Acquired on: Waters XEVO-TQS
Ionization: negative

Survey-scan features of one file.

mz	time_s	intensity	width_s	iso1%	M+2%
339.357	410	1.3e8	14	-	-
339.293	410	1.3e8	14	-	-
340.061	410	1.3e8	8	-	-
339.741	410	1.3e8	8	-	-
339.677	410	1.3e8	10	-	-
339.613	410	1.3e8	10	-	-
338.973	410	1.3e8	14	-	-
338.781	410	1.3e8	14	-	-
338.845	410	1.3e8	14	-	-
338.909	410	1.3e8	14	-	-
338.717	410	1.3e8	12	-	-
339.229	410	1.3e8	14	-	-
339.165	410	1.3e8	16	-	-
338.653	410	1.3e8	10	-	-
339.101	410	1.3e8	14	-	-
339.037	410	1.3e8	16	-	-
338.589	410	1.0e8	10	-	-
230.568	412	1.9e7	29	-	-
230.312	412	1.1e7	31	-	-
232.425	414	2.2e7	35	-	-
235.115	414	1.5e7	31	-	-
231.017	414	1.3e7	33	-	-
230.376	414	1.2e7	53	-	-
353.251	422	1.1e7	8	-	-
353.123	422	1.1e7	12	-	-
353.059	422	1.0e7	10	-	-
234.987	424	2.1e7	31	-	-
234.346	426	1.7e7	53	-	-
134.898	430	2.6e7	118	-	-
253.556	453	1.1e7	90	-	-
133.041	481	2.8e7	98	-	-
134.834	481	2.8e7	120	-	-
135.026	481	2.8e7	98	-	-
134.962	481	2.6e7	100	-	-
134.642	481	2.5e7	100	-	-
135.090	481	2.5e7	100	-	-
134.514	481	2.1e7	98	-	-
135.154	481	2.1e7	96	-	-
134.386	481	1.6e7	100	-	-
136.627	481	1.1e7	102	-	-
253.876	481	1.0e7	90	-	-
255.541	483	1.3e8	8	-	-
254.965	483	1.3e8	10	-	-
254.901	483	1.3e8	6	-	-
254.837	483	1.3e8	6	-	-
255.221	483	1.3e8	8	-	-
255.157	483	1.3e8	10	-	-
255.285	483	1.3e8	8	-	-
255.349	483	1.3e8	8	-	-
255.413	483	1.3e8	8	-	-
255.477	483	1.3e8	6	-	-
255.605	483	1.3e8	8	-	-
255.669	483	9.6e7	8	-	-
255.733	483	7.6e7	8	-	-
256.053	483	6.7e7	8	-	-
256.117	483	6.6e7	8	-	-
255.989	483	6.1e7	8	-	-
255.797	483	6.0e7	8	-	-
256.246	483	6.0e7	12	-	-
256.182	483	6.0e7	8	-	-
255.925	483	5.9e7	8	-	-
255.861	483	5.6e7	8	-	-
132.593	483	2.7e7	96	-	-
134.706	483	2.6e7	151	-	-
132.721	483	2.6e7	102	-	-
134.578	483	2.5e7	96	-	-
132.657	483	2.5e7	98	-	-
134.770	483	2.5e7	114	-	-
132.977	483	2.4e7	104	-	-
132.913	483	2.4e7	104	-	-
132.785	483	2.3e7	100	-	-
134.450	483	2.2e7	59	-	-
132.529	483	1.9e7	104	-	-
323.094	483	1.7e7	14	-	-
257.270	483	1.6e7	8	-	-
133.169	483	1.6e7	106	-	-
257.526	483	1.6e7	14	-	-
132.401	483	1.5e7	96	-	-
323.030	483	1.5e7	8	-	-
132.465	483	1.5e7	104	-	-
257.590	483	1.5e7	8	-	-
322.966	483	1.5e7	8	-	-
323.222	483	1.5e7	10	-	-
257.462	483	1.4e7	14	-	-
322.902	483	1.4e7	14	-	-
257.398	483	1.3e7	14	-	-
322.838	483	1.3e7	12	-	-
257.654	483	1.2e7	20	-	-
136.691	483	1.2e7	33	-	-
136.883	483	1.2e7	100	-	-
136.819	483	1.2e7	35	-	-
322.774	483	1.2e7	8	-	-
323.158	483	1.1e7	8	-	-
257.846	483	1.1e7	82	-	-
257.910	483	1.1e7	84	-	-
257.782	483	1.1e7	51	-	-
132.337	483	1.1e7	22	-	-
136.947	483	1.1e7	98	-	-
403.064	487	4.9e7	8	-	-
403.321	487	4.9e7	6	-	-
